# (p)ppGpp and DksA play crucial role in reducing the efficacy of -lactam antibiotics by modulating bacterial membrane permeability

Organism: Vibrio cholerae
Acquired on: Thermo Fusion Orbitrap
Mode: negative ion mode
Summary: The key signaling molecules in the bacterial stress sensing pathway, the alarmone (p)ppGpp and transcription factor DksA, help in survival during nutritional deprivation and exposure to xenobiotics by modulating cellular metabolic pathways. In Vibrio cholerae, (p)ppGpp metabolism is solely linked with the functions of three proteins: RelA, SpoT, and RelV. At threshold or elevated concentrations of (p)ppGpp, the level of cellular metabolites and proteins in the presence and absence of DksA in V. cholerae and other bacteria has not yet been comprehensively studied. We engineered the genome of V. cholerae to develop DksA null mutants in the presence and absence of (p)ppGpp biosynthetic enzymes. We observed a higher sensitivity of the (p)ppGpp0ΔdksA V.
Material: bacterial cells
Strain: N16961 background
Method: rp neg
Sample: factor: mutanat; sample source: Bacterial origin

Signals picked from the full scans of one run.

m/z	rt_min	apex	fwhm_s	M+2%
472.2415	5.84	1.0e4	9	-
73.0293	5.84	4.9e3	25	-
272.9806	5.84	4.0e3	73	-
90.9952	5.87	9.9e3	34	-
187.9344	5.87	4.2e3	20	-
136.8629	5.90	6.9e3	12	-
284.1618	5.90	3.8e3	9	-
68.9956	5.90	3.6e3	9	-
352.9122	5.90	3.5e3	23	-
203.8863	5.90	3.4e3	28	-
164.0352	5.90	3.3e3	11	-
113.0002	5.90	3.1e3	23	-
141.0192	5.90	3.1e3	20	-
117.0192	5.93	3.1e4	181	-
208.9366	5.93	1.4e4	80	-
273.0341	5.93	1.1e4	9	-
88.9879	5.93	4.2e3	114	-
456.8615	5.93	3.6e3	27	-
140.0351	5.93	3.3e3	11	-
338.1108	5.96	1.9e4	7	-
456.8788	5.96	4.7e3	52	-
325.9013	5.96	4.5e3	99	-
403.8787	5.96	4.1e3	27	-
438.8740	5.96	3.9e3	27	-
143.1076	5.96	3.7e3	14	-
345.8941	5.96	3.0e3	18	-
91.2349	5.98	5.7e3	18	-
511.8530	5.98	5.6e3	174	-
464.8789	5.98	4.8e3	27	-
433.8369	5.98	4.2e3	28	-
281.8539	5.98	3.3e3	11	-
169.0869	5.98	3.1e3	32	-
595.8596	5.98	2.7e3	21	-
114.9896	6.01	6.8e3	27	-
270.9710	6.01	4.9e3	55	-
357.2511	6.01	4.1e3	9	-
617.2251	6.01	3.9e3	57	-
241.8994	6.01	3.5e3	28	-
476.8746	6.01	3.2e3	21	-
234.9119	6.01	3.1e3	21	-
139.0763	6.04	2.4e4	18	-
219.9516	6.04	6.0e3	214	-
548.8738	6.04	4.0e3	7	-
173.1183	6.04	3.8e3	18	-
498.9162	6.04	3.5e3	34	-
806.1323	6.07	1.7e4	5	-
243.9470	6.07	4.0e3	11	-
235.9088	6.07	4.0e3	18	-
146.0457	6.07	3.4e3	18	-
128.9594	6.10	2.8e4	80	-
174.8288	6.10	4.3e3	12	-
181.9471	6.10	4.2e3	16	-
176.9602	6.10	4.0e3	21	-
365.8494	6.10	3.6e3	18	-
155.0349	6.10	3.1e3	18	-
299.0162	6.10	2.7e3	18	-
91.0144	6.13	1.7e4	30	-
272.9122	6.13	4.3e3	21	-
240.9029	6.13	3.9e3	18	-
164.9474	6.13	3.7e3	48	-
96.9599	6.16	2.8e4	14	-
197.0432	6.16	2.1e4	7	-
222.9490	6.16	4.2e3	23	-
200.0632	6.16	3.8e3	19	-
185.1182	6.16	3.4e3	12	-
453.8677	6.16	3.3e3	14	-
134.0471	6.19	3.2e4	69	-
357.2147	6.19	1.5e4	7	-
114.9897	6.19	9.7e3	12	-
598.8543	6.19	4.5e3	48	-
131.9843	6.19	2.7e3	12	-
233.1548	6.22	1.2e4	287	-
485.8871	6.22	4.5e3	23	-
330.8994	6.22	3.6e3	27	-
112.9708	6.22	2.7e3	14	-
233.0064	6.25	1.1e4	9	-
211.9181	6.25	8.8e3	163	-
254.9892	6.25	8.6e3	11	-
201.0769	6.25	7.9e3	9	-
511.7925	6.25	5.1e3	57	-
155.0712	6.25	4.3e3	30	-
135.0311	6.25	4.3e3	53	-
385.8737	6.25	3.8e3	19	-
357.8731	6.25	3.6e3	48	-
140.0352	6.25	3.3e3	18	-
427.2199	6.28	2.1e4	9	-
439.0860	6.28	5.0e3	37	-
302.9911	6.28	4.5e3	14	-
172.0978	6.28	4.5e3	14	-
536.8844	6.28	4.1e3	14	-
174.8279	6.28	3.9e3	25	-
435.9062	6.28	3.8e3	11	-
233.8612	6.28	3.7e3	14	-
216.8772	6.28	3.7e3	16	-
181.9766	6.28	3.3e3	27	-
201.1133	6.28	3.3e3	18	-
297.9008	6.28	3.2e3	12	-
130.9575	6.28	3.1e3	19	-
415.2203	6.31	1.0e4	7	-
622.8784	6.31	3.4e3	21	-
200.9980	6.31	3.4e3	30	-
257.9549	6.31	3.0e3	14	-
243.1715	6.34	1.3e4	7	-
367.9186	6.34	4.7e3	23	-
401.8528	6.34	3.7e3	25	-
420.8415	6.34	3.7e3	16	-
269.2125	6.34	3.4e3	25	-
292.9090	6.34	3.3e3	27	-
263.9556	6.34	3.0e3	7	-
453.0820	6.37	5.9e3	9	-
173.1182	6.37	4.9e3	39	-
144.9432	6.37	4.8e3	12	-
182.8966	6.37	4.4e3	76	-
317.9515	6.37	4.3e3	48	-
320.9038	6.37	3.9e3	30	-
330.9210	6.37	3.2e3	18	-
492.8992	6.37	2.9e3	21	-
92.0076	6.40	1.1e4	204	-
289.9344	6.40	4.7e3	69	-
114.0195	6.40	4.1e3	41	-
435.8943	6.40	3.4e3	18	-
525.1285	6.40	3.4e3	18	-
130.9789	6.40	2.5e3	9	-
91.2348	6.43	7.4e3	9	-
192.9934	6.43	6.7e3	229	-
548.8739	6.43	4.2e3	21	-
177.0404	6.43	3.5e3	7	-
130.9440	6.46	3.6e4	11	-
90.9941	6.46	1.1e4	16	-
264.9346	6.46	8.0e3	60	-
114.9896	6.46	6.9e3	16	-
148.9389	6.46	3.8e3	32	-
169.0869	6.46	3.4e3	27	-
381.8682	6.46	3.4e3	21	-
126.8808	6.46	3.1e3	19	-
187.8735	6.46	2.7e3	14	-
320.8645	6.46	2.6e3	9	-
663.3034	6.49	1.8e4	11	-
152.9784	6.49	1.8e4	193	-
415.5350	6.49	1.4e4	12	-
832.0775	6.49	1.2e4	9	-
136.8629	6.49	6.8e3	11	-
578.8694	6.49	5.3e3	27	-
171.1026	6.49	5.1e3	165	-
249.9050	6.49	4.6e3	39	-
589.8429	6.49	3.8e3	19	-
604.8723	6.49	3.2e3	30	-
572.8524	6.52	5.2e3	25	-
413.8816	6.52	4.1e3	44	-
184.9504	6.52	3.9e3	23	-
352.9878	6.52	3.6e3	19	-
217.9525	6.52	3.4e3	11	-
88.9879	6.52	3.2e3	14	-
191.9314	6.52	3.1e3	21	-
576.8640	6.52	3.0e3	23	-
241.8995	6.52	2.9e3	12	-
129.0556	6.55	2.3e4	23	-
91.2345	6.55	6.5e3	32	-
547.8569	6.55	4.9e3	69	-
174.8288	6.55	4.8e3	28	-
403.8786	6.55	4.0e3	27	-
230.9560	6.58	2.2e4	211	-
370.8867	6.58	6.4e3	41	-
224.9089	6.58	4.4e3	27	-
207.9762	6.58	3.4e3	11	-
145.9415	6.58	3.2e3	23	-
153.0192	6.60	7.9e3	9	-
400.9096	6.60	7.1e3	67	-
127.8701	6.60	6.0e3	71	-
149.0242	6.60	5.3e3	149	-
155.0712	6.60	4.8e3	18	-
193.9519	6.60	4.6e3	122	-
367.0035	6.60	4.5e3	43	-
78.9588	6.60	4.5e3	39	-
73.0293	6.60	3.5e3	23	-
485.8870	6.60	3.4e3	23	-
330.8994	6.60	3.4e3	25	-
163.0400	6.63	2.4e4	14	-
332.1617	6.63	1.8e4	7	-
91.0548	6.63	6.6e3	46	-
133.0141	6.63	4.1e3	48	-
195.9679	6.63	3.8e3	27	-
117.9189	6.63	3.8e3	11	-
179.0560	6.63	3.6e3	19	-
118.9309	6.63	3.4e3	19	-
90.9955	6.66	1.2e4	27	-
114.9896	6.66	8.0e3	18	-
343.8938	6.66	7.3e3	154	-
280.9385	6.66	6.5e3	183	-
136.9096	6.66	5.6e3	60	-
453.0820	6.66	5.6e3	9	-
365.8885	6.66	4.3e3	25	-
433.8369	6.66	4.2e3	34	-
345.8941	6.66	4.1e3	16	-
126.9791	6.66	4.1e3	30	-
182.8967	6.66	3.3e3	30	-
365.8493	6.66	3.0e3	16	-
507.8760	6.69	4.3e3	57	-
299.0161	6.69	4.2e3	27	-
306.9243	6.69	3.9e3	30	-
275.9188	6.69	3.5e3	16	-
302.9912	6.69	3.4e3	21	-
329.8492	6.69	3.4e3	19	-
130.9575	6.69	3.1e3	18	-
112.9991	6.72	1.6e4	147	-
606.0749	6.72	3.5e3	11	-
159.9863	6.72	3.0e3	14	-
159.0662	6.75	3.7e4	12	-
141.0556	6.75	2.5e4	25	-
556.2991	6.75	2.4e4	5	-
311.1590	6.75	1.9e4	7	-
177.9569	6.75	1.3e4	261	-
472.2415	6.75	7.6e3	5	-
135.0311	6.75	4.7e3	39	-
101.9407	6.75	3.2e3	14	-
231.9436	6.78	1.5e4	222	-
201.8893	6.78	5.2e3	156	-
435.9062	6.78	4.9e3	27	-
464.8790	6.78	4.2e3	39	-
456.8789	6.78	3.8e3	28	-
286.9962	6.78	3.8e3	16	-
235.9088	6.78	3.4e3	21	-
385.8738	6.78	3.3e3	30	-
390.2037	6.81	1.5e4	7	-
548.8739	6.81	5.2e3	44	-
279.8667	6.81	4.2e3	14	-
315.8778	6.81	3.9e3	19	-
475.8375	6.81	2.9e3	18	-
222.9503	6.84	4.9e3	23	-
213.0769	6.84	3.8e3	12	-
90.9525	6.84	2.9e3	50	-
128.9594	6.87	3.1e4	165	-
102.0195	6.87	2.3e4	145	-
201.9061	6.87	9.6e3	213	-
193.0353	6.87	4.2e3	11	-
169.0505	6.87	4.1e3	44	-
232.9446	6.87	3.2e3	25	-
172.9413	6.87	3.1e3	11	-
98.0245	6.90	8.7e3	262	-
230.9000	6.90	3.8e3	27	-
248.8871	6.90	3.6e3	14	-
344.1829	6.93	2.0e4	11	-
326.2088	6.93	1.1e4	7	-
279.8569	6.93	8.6e3	83	-
154.0144	6.96	1.8e4	27	-
91.2349	6.96	5.5e3	37	-
243.9471	6.96	5.1e3	50	-
199.0612	6.96	2.9e3	14	-
157.0505	6.99	1.1e4	232	-
90.7736	6.99	5.0e3	37	-
598.8544	6.99	4.3e3	58	-
566.9036	6.99	4.1e3	14	-
218.9635	6.99	4.0e3	11	-
384.9943	6.99	3.6e3	7	-
262.9119	6.99	3.4e3	28	-
516.2678	7.02	1.9e4	7	-
234.9118	7.02	4.2e3	60	-
159.9818	7.02	3.4e3	16	-
617.2252	7.02	3.1e3	25	-
148.9701	7.05	2.2e4	280	-
243.1716	7.05	1.1e4	11	-
123.0086	7.05	7.3e3	158	-
136.8629	7.05	6.9e3	50	-
113.0606	7.05	6.1e3	81	-
468.8969	7.05	5.8e3	83	-
476.8746	7.05	5.6e3	48	-
177.9662	7.05	3.5e3	25	-
270.9710	7.05	3.2e3	12	-
165.0192	7.08	2.3e4	16	-
211.9147	7.08	4.6e3	19	-
728.2293	7.08	3.1e3	9	-
167.8366	7.08	2.6e3	25	-
131.9799	7.08	2.6e3	19	-
158.0822	7.11	1.4e4	259	-
521.8548	7.11	6.6e3	19	-
417.8998	7.11	5.9e3	81	-
224.9993	7.11	5.1e3	58	-
456.8615	7.11	4.4e3	16	-
168.9893	7.14	2.7e4	94	-
255.0888	7.14	1.2e4	5	-
247.8902	7.14	4.1e3	18	-
361.8723	7.14	3.1e3	18	-
384.2507	7.17	1.8e4	9	-
374.2219	7.17	1.3e4	7	-
212.9792	7.17	1.2e4	62	-
114.9896	7.17	9.2e3	46	-
439.0859	7.17	4.2e3	14	-
141.0192	7.17	3.4e3	14	-
135.0450	7.17	3.3e3	12	-
207.0121	7.20	2.5e4	11	-
204.9567	7.20	1.0e4	158	-
146.9828	7.20	5.2e3	80	-
103.0035	7.20	4.9e3	81	-
181.9764	7.20	3.2e3	19	-
134.0471	7.22	2.6e4	144	-
91.0141	7.22	1.7e4	12	-
424.9117	7.22	5.9e3	57	-
277.8770	7.22	4.2e3	32	-
381.8681	7.22	4.0e3	18	-
172.8301	7.25	1.2e4	90	-
200.9980	7.25	5.5e3	48	-
193.0354	7.25	4.8e3	30	-
126.9791	7.25	4.3e3	50	-
117.9189	7.25	3.0e3	16	-
154.9741	7.28	2.6e4	179	-
199.0591	7.28	6.1e3	11	-
429.2358	7.28	5.9e3	14	-
215.0925	7.28	5.5e3	16	-
492.8990	7.28	3.8e3	23	-
88.9879	7.28	3.4e3	14	-
372.2143	7.31	2.1e4	11	-
350.9284	7.31	1.9e4	181	-
793.3267	7.31	1.4e4	7	-
167.0349	7.31	1.1e4	12	-
152.9968	7.31	3.8e3	12	-
114.0195	7.34	5.2e3	14	-
396.9214	7.34	5.0e3	32	-
193.0506	7.34	4.3e3	11	-
456.8789	7.34	4.1e3	16	-
566.9038	7.34	3.7e3	9	-
172.9413	7.34	3.5e3	23	-
140.9860	7.37	1.8e4	289	-
187.0611	7.37	5.6e3	16	-
307.8960	7.37	4.9e3	12	-
270.9710	7.37	4.8e3	14	-
547.8569	7.37	4.7e3	16	-
232.9351	7.37	3.5e3	16	-
884.5108	7.40	3.2e4	7	-
168.8362	7.40	1.6e4	232	-
357.2146	7.40	6.8e3	16	-
251.0597	7.40	5.2e3	9	-
150.9468	7.40	3.9e3	14	-
328.2244	7.43	1.5e4	11	-
830.3791	7.43	1.0e4	11	-
225.9267	7.43	8.8e3	215	-
195.8552	7.43	6.9e3	76	-
174.8288	7.43	6.5e3	34	-
511.7924	7.43	5.1e3	41	-
234.9836	7.43	4.8e3	19	-
124.0402	7.43	4.7e3	9	-
456.8614	7.43	3.9e3	11	-
617.2248	7.43	3.4e3	25	-
186.1135	7.46	2.6e4	7	-
201.8892	7.46	4.2e3	9	-
330.8994	7.46	4.0e3	21	-
173.1183	7.46	3.2e3	25	-
181.9174	7.49	9.8e3	126	-
302.8992	7.49	5.9e3	99	-
507.8758	7.49	5.0e3	14	-
544.8622	7.49	4.2e3	35	-
300.1931	7.52	9.7e3	7	-
113.0606	7.52	6.5e3	44	-
155.0712	7.52	5.5e3	67	-
525.8671	7.52	4.9e3	12	-
127.0011	7.52	4.2e3	34	-
217.9525	7.52	3.2e3	34	-
222.9836	7.55	5.3e3	39	-
171.1026	7.55	5.2e3	23	-
182.8966	7.55	3.7e3	34	-
622.8782	7.55	3.4e3	12	-
570.3147	7.58	2.2e4	7	-
90.9927	7.58	1.6e4	25	-
344.9115	7.58	7.5e3	101	-
91.2347	7.58	6.7e3	18	-
233.0044	7.58	5.5e3	7	-
156.9296	7.58	5.0e3	39	-
272.9122	7.58	4.4e3	39	-
424.9118	7.58	3.8e3	7	-
340.2244	7.61	1.5e4	9	-
470.3351	7.61	6.9e3	11	-
200.9979	7.61	5.3e3	23	-
339.8778	7.61	4.0e3	16	-
78.9588	7.61	3.8e3	18	-
131.9799	7.61	3.7e3	9	-
229.1558	7.64	2.0e4	7	-
188.9980	7.64	1.1e4	87	-
179.0349	7.64	8.6e3	58	-
245.9844	7.64	6.9e3	53	-
485.8872	7.64	5.4e3	76	-
367.9187	7.67	5.9e3	92	-
233.8612	7.67	5.7e3	83	-
187.9344	7.67	5.1e3	83	-
536.8845	7.67	4.8e3	48	-
180.9916	7.67	3.3e3	18	-
91.0143	7.70	1.3e4	23	-
264.9917	7.70	8.6e3	25	-
236.9793	7.70	6.2e3	19	-
457.8797	7.70	5.2e3	48	-
229.9373	7.70	5.1e3	229	-
228.9941	7.73	1.4e4	57	-
91.0116	7.73	1.1e4	53	-
199.0976	7.73	8.9e3	27	-
317.8925	7.73	8.1e3	138	-
479.8690	7.73	6.0e3	138	-
515.9064	7.73	3.8e3	14	-
182.9886	7.76	3.3e4	62	-
769.3853	7.76	2.3e4	5	-
219.0306	7.76	1.1e4	11	-
166.9243	7.76	1.1e4	200	-
233.0017	7.76	8.3e3	18	-
